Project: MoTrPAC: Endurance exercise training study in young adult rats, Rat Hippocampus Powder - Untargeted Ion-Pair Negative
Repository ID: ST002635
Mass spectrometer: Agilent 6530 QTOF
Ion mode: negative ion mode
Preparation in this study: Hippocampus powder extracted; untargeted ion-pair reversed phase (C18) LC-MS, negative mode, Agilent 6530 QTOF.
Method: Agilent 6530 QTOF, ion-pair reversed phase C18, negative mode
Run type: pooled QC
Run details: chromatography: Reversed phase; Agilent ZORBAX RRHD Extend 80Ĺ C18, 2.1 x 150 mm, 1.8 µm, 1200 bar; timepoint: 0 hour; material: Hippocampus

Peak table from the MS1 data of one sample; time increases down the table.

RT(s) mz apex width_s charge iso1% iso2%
462 616.916 5.8e2 5 - - -
463 628.991 1.8e3 13 - - -
463 578.166 1.2e3 12 - - -
463 704.972 1.2e3 8 - - -
463 664.960 1.2e3 12 - - -
463 472.146 1.1e3 14 - - -
463 378.187 9.8e2 7 - - -
463 99.926 9.7e2 9 - - -
463 562.984 9.7e2 15 - - -
463 551.030 9.7e2 22 - - -
463 640.942 9.2e2 10 - - -
463 658.941 7.8e2 37 - - -
463 742.173 6.7e2 10 - - -
463 574.969 6.5e2 10 - - -
463 788.946 6.5e2 12 - - -
463 588.974 6.2e2 11 - - -
463 834.981 6.1e2 14 - - -
464 710.998 1.6e3 16 - - -
464 217.003 1.2e3 36 - - -
464 682.963 6.8e2 9 - - -
464 618.173 6.6e2 4 - - -
464 828.966 6.6e2 15 - - -
464 588.008 5.7e2 17 - - -
465 562.989 1.2e3 10 - - -
465 627.015 9.6e2 36 - - -
465 457.147 8.5e2 12 - - -
465 654.150 6.7e2 7 - - -
465 700.928 6.2e2 11 - - -
466 387.027 6.9e2 18 - - -
466 423.999 6.3e2 7 - - -
466 621.000 5.9e2 9 - - -
466 822.947 5.5e2 8 - - -
467 513.993 6.3e2 5 - - -
469 474.971 6.7e2 20 - - -
469 463.166 6.4e2 15 - - -
471 589.975 8.9e2 21 - - -
471 143.991 6.6e2 5 - - -
472 408.007 2.2e3 7 - - -
472 345.011 1.5e3 8 - - -
472 323.029 1.4e3 7 - - -
472 509.017 9.3e2 12 - - -
472 429.988 8.9e2 8 - - -
472 854.972 6.9e2 12 - - -
472 600.963 6.7e2 6 - - -
472 577.959 6.5e2 9 - - -
472 481.015 5.6e2 10 - - -
473 1015.063 2.3e3 6 1 35 -
473 492.984 1.1e3 9 - - -
473 691.030 1.1e3 6 - - -
473 971.102 1.1e3 6 - - -
473 939.948 1.0e3 7 - - -
473 423.972 7.6e2 7 - - -
473 788.995 7.4e2 5 - - -
473 688.988 7.2e2 10 - - -
473 1116.005 7.0e2 5 - - -
473 791.957 5.7e2 11 - - -
473 860.988 5.6e2 8 - - -
474 839.001 1.5e3 8 1 44 -
474 524.982 1.3e3 10 - - -
474 1100.040 1.3e3 5 - - -
474 503.001 1.1e3 7 - - -
474 420.995 1.0e3 10 - - -
474 769.987 8.0e2 8 - - -
474 1031.029 7.6e2 8 - - -
474 531.001 6.2e2 7 - - -
475 606.986 8.7e2 10 - - -
475 507.975 8.4e2 48 - - -
475 476.964 7.8e2 10 - - -
475 520.972 6.8e2 5 - - -
475 706.993 6.5e2 5 - - -
475 767.023 6.1e2 6 - - -
479 693.058 9.0e2 8 - - -
479 680.959 6.0e2 9 - - -
480 778.035 8.7e2 6 - - -
480 1056.113 7.3e2 7 - - -
481 347.039 1.5e3 8 - - -
481 732.082 1.5e3 7 1 42 -
481 447.029 7.6e2 8 - - -
481 1078.097 7.5e2 4 - - -
482 747.091 1.7e3 6 - - -
482 817.057 1.3e3 8 1 33 -
482 725.109 1.3e3 8 1 43 -
482 717.069 1.0e3 8 1 40 -
482 1058.145 8.6e2 6 - - -
483 1117.119 8.2e2 6 1 82 -
483 1080.127 8.0e2 7 - - -
483 432.017 7.5e2 6 - - -
483 802.047 7.3e2 6 - - -
483 832.066 6.7e2 8 - - -
483 1052.952 5.8e2 10 - - -
483 754.063 5.7e2 6 - - -
484 1102.113 9.7e2 5 - - -
485 696.090 9.3e2 7 - - -
487 580.984 6.0e2 18 - - -
488 758.929 5.9e2 18 - - -
492 243.899 6.8e2 9 - - -
493 984.994 7.9e2 14 - - -
494 604.976 5.7e2 4 - - -
497 161.914 6.8e2 19 - - -
500 243.900 6.3e2 13 - - -
505 61.989 2.4e3 22 - - -
506 225.925 6.5e2 12 - - -
506 982.012 6.2e2 13 - - -
509 132.924 1.0e3 18 - - -
510 985.995 7.1e2 9 - - -
510 880.042 6.0e2 10 - - -
511 794.058 1.8e3 9 - - -
511 614.045 1.5e3 10 - - -
511 608.031 1.3e3 11 1 27 -
511 600.988 1.2e3 17 - - -
511 771.017 9.6e2 8 - - -
511 609.130 9.5e2 8 - - -
511 507.019 8.7e2 8 - - -
511 901.024 8.1e2 8 - - -
511 926.333 7.8e2 9 - - -
511 670.092 7.4e2 13 - - -
511 696.049 7.2e2 12 - - -
511 583.225 6.4e2 9 - - -
512 1163.103 2.4e3 8 1 57 -
512 707.135 2.2e3 7 - - -
512 1170.125 2.0e3 9 1 46 -
512 218.104 1.9e3 5 - - -
512 1106.127 1.8e3 9 1 45 -
512 956.193 1.6e3 6 1 38 41
512 1096.105 1.5e3 7 1 61 66
512 1073.152 1.3e3 5 2 76 -
512 1191.102 1.1e3 8 1 62 -
512 617.022 1.1e3 12 - - -
512 899.625 1.0e3 6 - - -
512 368.039 1.0e3 8 - - -
512 1054.203 1.0e3 7 - - -
512 586.049 8.7e2 7 - - -
512 461.995 8.0e2 9 - - -
512 1081.137 7.9e2 5 - - -
512 922.998 5.9e2 10 - - -
512 884.283 5.8e2 9 - - -
513 532.044 2.4e3 13 - - -
513 1185.087 1.8e3 9 1 55 -
513 444.025 1.8e3 9 - - -
513 516.012 1.7e3 11 - - -
513 815.030 1.6e3 8 - - -
513 1118.083 1.5e3 7 1 38 41
513 709.132 1.5e3 7 - - -
513 437.216 1.3e3 6 - - -
513 672.126 1.0e3 6 - - -
513 453.016 1.0e3 9 - - -
513 1182.116 1.0e3 8 1 56 -
513 1160.140 9.4e2 7 1 68 -
513 459.196 9.0e2 4 - - -
513 964.014 8.5e2 14 - - -
513 1076.178 7.7e2 5 - - -
513 1128.110 6.9e2 9 - - -
513 942.111 6.8e2 5 - - -
513 836.063 6.4e2 9 - - -
513 917.060 6.3e2 8 - - -
513 509.992 6.1e2 8 - - -
513 773.051 5.6e2 12 - - -
513 885.289 5.5e2 8 - - -
514 1011.310 2.4e3 14 - - -
514 1100.117 2.3e3 7 1 61 -
514 526.028 2.3e3 10 1 25 -
514 791.086 2.1e3 8 1 39 -
514 450.041 2.1e3 10 - - -
514 513.036 2.0e3 9 - - -
514 535.018 2.0e3 10 - - -
514 816.043 1.6e3 10 1 48 -
514 1099.163 1.5e3 8 - - -
514 819.082 1.5e3 9 1 50 -
514 504.045 1.5e3 9 - - -
514 1062.664 1.4e3 5 - - -
514 797.103 1.4e3 9 - - -
514 1122.091 1.3e3 6 1 36 -
514 1162.090 1.2e3 6 - - -
514 1184.065 1.1e3 6 - - -
514 409.049 1.0e3 10 - - -
514 1055.010 9.1e2 12 - - -
514 795.059 8.3e2 10 - - -
514 837.007 7.8e2 11 - - -
514 901.080 6.6e2 6 - - -
514 895.071 6.5e2 12 - - -
514 921.985 6.1e2 10 - - -
514 613.976 5.7e2 10 - - -
514 1121.130 5.5e2 6 - - -
515 529.002 1.2e3 11 - - -
515 793.043 9.4e2 8 - - -
515 537.994 8.2e2 12 - - -
515 690.033 7.6e2 15 - - -
515 749.039 6.1e2 10 - - -
515 1161.969 5.9e2 8 - - -
516 879.039 1.3e3 10 - - -
516 835.057 1.3e3 10 - - -
516 822.061 1.3e3 11 - - -
516 611.005 1.1e3 8 - - -
516 1076.989 5.8e2 9 - - -
516 839.015 5.5e2 6 - - -
517 970.032 1.7e3 12 1 37 -
517 1012.312 1.4e3 12 - - -
517 982.019 7.9e2 35 - - -
517 920.031 7.5e2 11 - - -
517 1181.260 5.9e2 11 - - -
